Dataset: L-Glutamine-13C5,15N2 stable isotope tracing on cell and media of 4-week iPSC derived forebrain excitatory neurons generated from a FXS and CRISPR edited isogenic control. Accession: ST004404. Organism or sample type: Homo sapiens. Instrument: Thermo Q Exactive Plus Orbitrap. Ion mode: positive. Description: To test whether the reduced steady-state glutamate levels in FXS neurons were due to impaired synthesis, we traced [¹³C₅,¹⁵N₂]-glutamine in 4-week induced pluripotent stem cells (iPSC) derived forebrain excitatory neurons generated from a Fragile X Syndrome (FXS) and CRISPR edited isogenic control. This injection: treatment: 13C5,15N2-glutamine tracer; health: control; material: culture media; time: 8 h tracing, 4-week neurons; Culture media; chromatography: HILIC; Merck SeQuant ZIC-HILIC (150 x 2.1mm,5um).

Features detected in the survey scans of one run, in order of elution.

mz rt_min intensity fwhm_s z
158.922 10.41 5.5e4 23 -
330.073 10.41 5.4e4 23 -
174.149 10.41 4.5e4 28 -
97.065 10.41 3.5e4 17 -
323.145 10.43 3.6e5 19 1
164.930 10.43 1.1e5 31 -
340.081 10.43 7.6e4 15 -
102.067 10.43 5.4e4 77 -
216.123 10.43 5.4e4 22 -
120.056 10.43 4.9e4 15 -
190.144 10.43 4.1e4 13 -
222.105 10.43 4.1e4 12 -
206.152 10.46 1.8e5 16 -
185.165 10.46 5.7e4 23 -
114.105 10.46 5.5e4 32 -
131.082 10.48 5.2e4 16 -
117.139 10.48 4.4e4 44 -
143.040 10.48 3.8e4 15 -
232.181 10.48 3.8e4 10 -
710.221 10.50 1.7e5 22 -
238.038 10.50 1.0e5 16 -
257.153 10.50 7.0e4 87 -
239.106 10.50 5.0e4 26 -
230.175 10.50 4.7e4 22 -
76.076 10.53 2.6e5 32 -
827.921 10.53 1.1e5 20 -
212.085 10.53 8.2e4 77 -
220.925 10.53 6.9e4 22 -
74.095 10.53 6.7e4 31 -
187.144 10.53 4.8e4 36 -
217.191 10.53 3.8e4 13 -
209.139 10.55 4.9e4 51 -
178.086 10.55 4.0e4 13 -
710.077 10.58 2.0e5 22 -
248.076 10.58 1.3e5 17 -
106.052 10.58 7.0e4 32 -
710.507 10.58 5.9e4 10 -
657.124 10.58 5.1e4 20 -
226.180 10.58 5.1e4 26 -
170.129 10.58 3.6e4 13 -
163.087 10.58 3.5e4 19 -
709.934 10.60 2.0e5 20 -
710.363 10.60 8.7e4 25 -
621.569 10.60 6.0e4 15 -
314.269 10.60 4.7e4 17 -
195.113 10.60 4.2e4 13 -
637.144 10.62 1.5e5 22 -
168.102 10.62 6.2e4 106 -
111.075 10.62 5.7e4 35 -
115.088 10.62 5.2e4 31 -
179.049 10.62 4.8e4 19 -
445.029 10.62 4.8e4 9 -
149.082 10.62 4.3e4 33 -
280.162 10.62 3.4e4 15 -
188.176 10.65 4.1e5 36 1
635.142 10.65 3.5e5 25 -
162.113 10.65 1.6e5 31 -
828.423 10.65 9.1e4 17 -
123.092 10.65 6.3e4 144 -
133.097 10.65 4.7e4 17 -
132.056 10.65 4.5e4 22 -
215.158 10.65 4.3e4 32 -
195.138 10.65 2.9e4 16 -
623.194 10.67 2.3e5 17 -
308.589 10.67 1.7e5 15 -
212.091 10.67 1.6e5 7 -
639.150 10.67 1.2e5 22 -
621.444 10.67 7.0e4 22 -
277.103 10.67 6.9e4 15 -
302.146 10.67 6.4e4 10 -
182.081 10.67 5.0e4 41 -
103.076 10.67 4.5e4 38 -
186.222 10.67 3.5e4 15 -
110.072 10.70 7.2e5 154 -
307.083 10.70 5.4e5 15 2
624.191 10.70 2.8e5 13 1
309.592 10.70 2.7e5 13 -
640.159 10.70 2.1e5 22 -
310.090 10.70 2.1e5 19 2
828.089 10.70 1.8e5 22 -
309.166 10.70 1.8e5 19 -
641.157 10.70 1.5e5 25 1
709.791 10.70 1.4e5 22 -
638.151 10.70 1.3e5 22 -
670.079 10.70 1.3e5 16 -
674.096 10.70 9.1e4 12 -
312.099 10.70 8.8e4 25 -
675.094 10.70 8.3e4 16 -
673.084 10.70 5.7e4 10 -
709.647 10.70 5.2e4 15 -
94.046 10.70 5.1e4 20 -
123.067 10.70 4.7e4 9 -
71.069 10.70 4.6e4 23 -
399.145 10.70 4.1e4 10 -
164.128 10.72 7.0e5 22 1
622.184 10.72 2.7e5 16 -
309.087 10.72 2.6e5 25 -
636.142 10.72 2.5e5 23 -
669.079 10.72 1.3e5 16 -
828.255 10.72 1.3e5 25 -
262.051 10.72 1.2e5 23 -
671.076 10.72 1.2e5 19 1
484.116 10.72 1.2e5 15 -
270.148 10.72 7.9e4 28 -
280.169 10.75 2.2e5 73 -
263.087 10.75 2.0e5 16 -
245.077 10.75 1.0e5 19 -
168.069 10.75 8.3e4 81 -
676.092 10.75 7.4e4 16 -
120.102 10.75 6.3e4 181 -
103.087 10.75 5.8e4 105 -
254.175 10.75 4.3e4 67 -
87.100 10.75 4.1e4 9 -
160.116 10.75 3.3e4 10 -
488.982 10.77 5.8e4 15 -
216.123 10.77 3.9e4 23 -
249.072 10.79 2.8e5 16 -
547.972 10.79 9.1e4 15 -
549.969 10.79 4.7e4 9 -
271.054 10.79 4.3e4 10 -
133.076 10.79 4.2e4 10 -
485.973 10.82 1.9e5 17 1
502.999 10.82 1.2e5 15 1
212.087 10.82 6.4e4 22 -
548.970 10.82 6.3e4 17 -
375.224 10.82 5.8e4 13 -
106.053 10.82 5.4e4 71 -
143.118 10.82 4.9e4 10 -
484.976 10.84 2.9e5 16 -
502.002 10.84 2.2e5 15 -
156.150 10.84 1.0e5 164 -
506.960 10.84 5.7e4 13 -
166.123 10.84 5.2e4 105 -
358.233 10.84 4.8e4 68 -
178.036 10.84 4.3e4 23 -
365.207 10.84 4.2e4 38 -
444.032 10.87 1.5e5 35 -
138.103 10.87 4.0e4 17 -
507.955 10.87 3.9e4 9 -
134.071 10.87 3.5e4 16 -
297.057 10.89 1.0e5 17 -
188.116 10.89 7.4e4 12 -
235.181 10.89 4.0e4 26 -
117.091 10.89 4.0e4 25 -
129.055 10.89 3.5e4 15 -
310.098 10.92 5.1e4 28 -
357.934 10.92 4.8e4 20 -
236.998 10.94 1.2e5 15 -
256.030 10.94 6.7e4 13 -
284.961 10.94 5.5e4 52 -
445.028 10.94 4.4e4 20 -
154.123 10.96 7.0e4 174 -
243.026 10.99 7.2e4 28 -
269.169 10.99 7.0e4 49 -
136.112 10.99 4.0e4 13 -
161.129 11.01 1.1e5 19 -
240.142 11.01 4.6e4 19 -
398.232 11.01 3.9e4 31 -
190.107 11.04 1.6e5 187 -
341.003 11.04 1.3e5 25 -
440.963 11.04 7.8e4 22 -
309.227 11.04 5.2e4 87 -
185.184 11.04 5.0e4 49 -
212.128 11.04 4.9e4 13 -
149.096 11.04 4.4e4 9 -
123.081 11.04 4.4e4 29 -
83.050 11.04 4.4e4 17 -
422.952 11.04 4.2e4 20 -
524.900 11.04 4.2e4 19 -
150.027 11.04 4.0e4 9 -
113.060 11.04 3.5e4 10 -
220.118 11.04 3.5e4 17 -
362.985 11.06 3.4e5 23 -
284.197 11.06 2.9e5 149 1
322.993 11.06 2.9e5 19 -
298.187 11.06 2.7e5 23 -
136.064 11.06 2.6e5 32 -
606.085 11.06 7.2e4 13 -
280.162 11.06 5.7e4 15 -
195.088 11.06 5.0e4 63 -
127.039 11.06 4.4e4 25 -
225.196 11.06 3.7e4 20 -
400.970 11.09 8.4e4 25 -
105.034 11.09 4.1e4 17 -
384.967 11.11 3.1e5 26 -
406.949 11.11 1.0e5 26 -
386.061 11.11 6.2e4 19 -
403.999 11.11 4.8e4 19 -
460.949 11.11 4.3e4 16 -
178.036 11.11 4.3e4 22 -
244.033 11.13 5.1e4 10 -
174.149 11.13 4.3e4 17 -
173.165 11.16 5.2e4 81 -
400.941 11.16 5.2e4 17 -
306.093 11.16 5.1e4 13 -
483.992 11.18 1.4e5 19 1
176.092 11.18 8.2e4 102 -
168.077 11.18 5.6e4 68 -
108.045 11.18 4.5e4 28 -
192.138 11.18 4.4e4 22 -
84.056 11.18 4.1e4 12 -
154.134 11.18 3.5e4 22 -
353.207 11.18 3.5e4 9 -
233.655 11.21 5.5e4 23 -
168.113 11.21 3.8e4 20 -
163.087 11.21 3.5e4 15 -
134.072 11.23 4.6e4 22 -
215.094 11.23 4.3e4 23 -
297.242 11.23 4.3e4 36 -
160.181 11.23 4.3e4 45 -
167.093 11.23 3.8e4 17 -
356.058 11.26 6.3e4 17 -
165.102 11.26 5.4e4 74 -
149.082 11.26 4.7e4 38 -
87.056 11.26 4.3e4 19 -
600.283 11.26 4.1e4 9 -
107.086 11.26 3.7e4 22 -
200.237 11.26 3.5e4 15 -
144.982 11.28 7.6e5 12 -
201.160 11.28 5.7e4 76 -
230.175 11.28 4.1e4 16 -
165.071 11.28 3.5e4 12 -
173.117 11.28 3.4e4 22 -
220.647 11.30 6.6e4 16 -
188.129 11.30 6.1e4 97 -
313.176 11.30 5.9e4 109 -
286.958 11.30 5.6e4 74 -
187.144 11.30 5.4e4 23 -
94.046 11.30 4.8e4 28 -
171.077 11.30 4.6e4 36 -
222.149 11.30 4.3e4 6 -
194.154 11.30 4.2e4 25 -
272.186 11.30 4.2e4 39 -
174.113 11.33 5.5e4 103 -
104.071 11.35 7.2e5 64 -
214.647 11.35 7.2e4 15 -
127.062 11.35 6.1e4 111 -
133.076 11.35 5.3e4 10 -
212.128 11.35 4.4e4 15 -
136.112 11.35 4.4e4 19 -
228.123 11.35 4.3e4 52 -
206.056 11.35 4.2e4 16 -
113.104 11.35 3.8e4 51 -
135.081 11.35 3.6e4 15 -
70.066 11.38 5.2e5 129 -
212.087 11.38 7.1e4 15 -
340.268 11.38 5.3e4 44 -
250.038 11.38 5.2e4 26 -
74.061 11.40 8.6e5 74 -
369.250 11.40 4.3e5 22 -
239.106 11.40 1.1e5 6 -
143.118 11.40 5.4e4 51 -
182.081 11.40 5.4e4 63 -
117.091 11.40 5.1e4 35 -
180.138 11.40 4.5e4 29 -
115.088 11.40 3.7e4 19 -
192.175 11.40 3.3e4 7 -
270.148 11.43 7.1e4 45 -
152.107 11.43 6.7e4 97 -
322.965 11.43 5.2e4 41 -
142.142 11.43 3.7e4 7 -
252.159 11.43 3.6e4 32 -
446.084 11.45 5.4e4 10 -
163.098 11.45 4.4e4 17 -
133.097 11.47 6.8e5 19 1
185.129 11.47 2.0e5 23 -
424.102 11.47 1.5e5 15 -
370.253 11.47 9.3e4 20 -
167.107 11.47 4.5e4 39 -
345.087 11.47 3.9e4 12 -
214.217 11.47 3.4e4 12 -
209.154 11.50 3.7e4 9 -
306.075 11.52 4.3e4 6 -
159.158 11.52 4.2e4 12 -
144.982 11.55 7.9e5 28 -
357.250 11.55 4.9e5 20 -
179.129 11.55 2.3e5 20 2
205.004 11.55 5.4e4 44 -
168.123 11.55 5.3e4 42 -
96.064 11.55 4.5e4 17 -
174.149 11.55 4.3e4 31 -
171.138 11.55 3.4e4 12 -
131.118 11.57 7.3e5 17 -
297.916 11.57 5.2e4 20 -
107.071 11.57 4.8e4 13 -
173.092 11.57 4.7e4 63 -
188.092 11.57 3.8e4 13 -
204.008 11.57 3.3e4 13 -
379.916 11.60 5.7e4 58 -
244.033 11.60 4.5e4 23 -
185.165 11.60 4.1e4 32 -
310.216 11.60 3.9e4 12 -
707.166 11.60 3.3e4 13 -
406.146 11.62 7.1e4 13 -
311.269 11.62 4.8e4 10 -
103.076 11.62 4.5e4 42 -
200.238 11.62 4.4e4 9 -
191.139 11.62 3.7e4 9 -
358.253 11.64 1.1e5 19 -
141.051 11.64 8.0e4 90 -
235.181 11.64 3.7e4 9 -
262.907 11.67 2.1e5 74 -
157.170 11.67 1.7e5 71 -
189.135 11.67 6.1e4 17 -
170.081 11.67 4.2e4 17 -
178.108 11.67 4.1e4 10 -
212.128 11.67 3.5e4 12 -
158.118 11.69 8.5e4 99 -
74.100 11.69 8.2e4 10 -
281.164 11.69 5.7e4 51 -
211.108 11.69 4.4e4 52 -
182.093 11.69 4.1e4 25 -
709.514 11.69 3.6e4 22 -
154.134 11.69 3.4e4 16 -
182.024 11.69 3.3e4 7 -
137.984 11.72 4.9e4 42 -
167.093 11.72 3.5e4 12 -
405.009 11.74 1.6e5 13 -
422.036 11.74 5.0e4 13 -
241.184 11.74 4.9e4 51 -
185.184 11.74 4.6e4 20 -
126.077 11.74 3.8e4 19 -
398.233 11.74 3.6e4 9 -
161.129 11.76 2.9e5 19 -
523.998 11.76 2.0e5 20 -
598.068 11.76 1.2e5 12 -
603.024 11.76 8.2e4 15 1
599.067 11.76 7.7e4 7 -
406.006 11.76 7.5e4 13 -
213.639 11.76 7.1e4 19 -
208.170 11.76 6.6e4 162 -
170.097 11.76 6.5e4 142 -
212.085 11.76 5.6e4 9 -
314.269 11.76 5.0e4 61 -
226.180 11.76 4.6e4 19 -
133.101 11.76 4.2e4 12 -
257.153 11.76 4.1e4 12 -
144.102 11.79 2.4e5 29 -
138.091 11.79 9.0e4 151 -
436.342 11.79 8.4e4 171 -
126.128 11.79 7.7e4 93 -
96.081 11.81 8.7e5 129 -
243.158 11.81 2.3e5 19 -
187.108 11.81 7.1e4 20 -
178.036 11.81 4.8e4 22 -
142.142 11.81 4.0e4 10 -
115.089 11.81 3.8e4 12 -
144.982 11.84 7.6e5 6 -
126.092 11.84 9.3e4 162 -
168.069 11.84 8.6e4 17 -
187.144 11.84 4.8e4 13 -
232.170 11.84 4.1e4 9 -
136.064 11.86 1.5e5 17 -
326.280 11.86 7.3e4 70 -
156.991 11.86 6.3e4 55 -
215.158 11.86 5.3e4 44 -
175.144 11.86 5.2e4 12 -
284.961 11.86 4.6e4 9 -
97.065 11.86 4.0e4 25 -
149.096 11.86 3.9e4 12 -
301.147 11.89 8.9e4 71 -
524.996 11.89 8.8e4 23 -
340.884 11.89 7.8e4 65 -
243.660 11.89 6.8e4 14 -
217.191 11.89 5.1e4 12 -
84.064 11.89 5.0e4 19 -
398.265 11.89 5.0e4 103 -
196.170 11.89 3.9e4 9 -
117.139 11.91 4.8e4 51 -
165.071 11.91 4.4e4 32 -
200.237 11.91 3.7e4 7 -
195.138 11.91 3.6e4 19 -
142.948 11.93 6.0e5 80 -
120.056 11.93 5.5e4 9 -
325.903 11.93 5.2e4 10 -
132.056 11.93 4.3e4 13 -
150.027 11.93 4.0e4 25 -
93.057 11.96 1.3e5 7 -
303.921 11.96 1.0e5 54 -
242.999 11.96 8.4e4 64 -
164.082 11.96 5.7e4 55 -
216.123 11.96 4.9e4 35 -
300.892 11.98 1.2e5 75 -
180.904 11.98 1.2e5 17 -
292.141 11.98 1.1e5 10 -
180.102 11.98 7.7e4 139 -
143.040 11.98 7.4e4 36 -
313.176 11.98 6.7e4 26 -
237.164 11.98 6.6e4 95 -
94.046 11.98 5.7e4 33 -
238.180 11.98 5.5e4 100 -
137.063 12.01 7.4e5 19 -
137.049 12.01 1.5e5 23 -
259.190 12.01 7.4e4 9 -
220.925 12.03 2.4e5 44 -
122.007 12.03 1.1e5 52 -
242.907 12.03 1.1e5 45 -
186.912 12.03 9.5e4 54 -
186.944 12.03 9.1e4 17 -
222.110 12.03 7.9e4 14 -
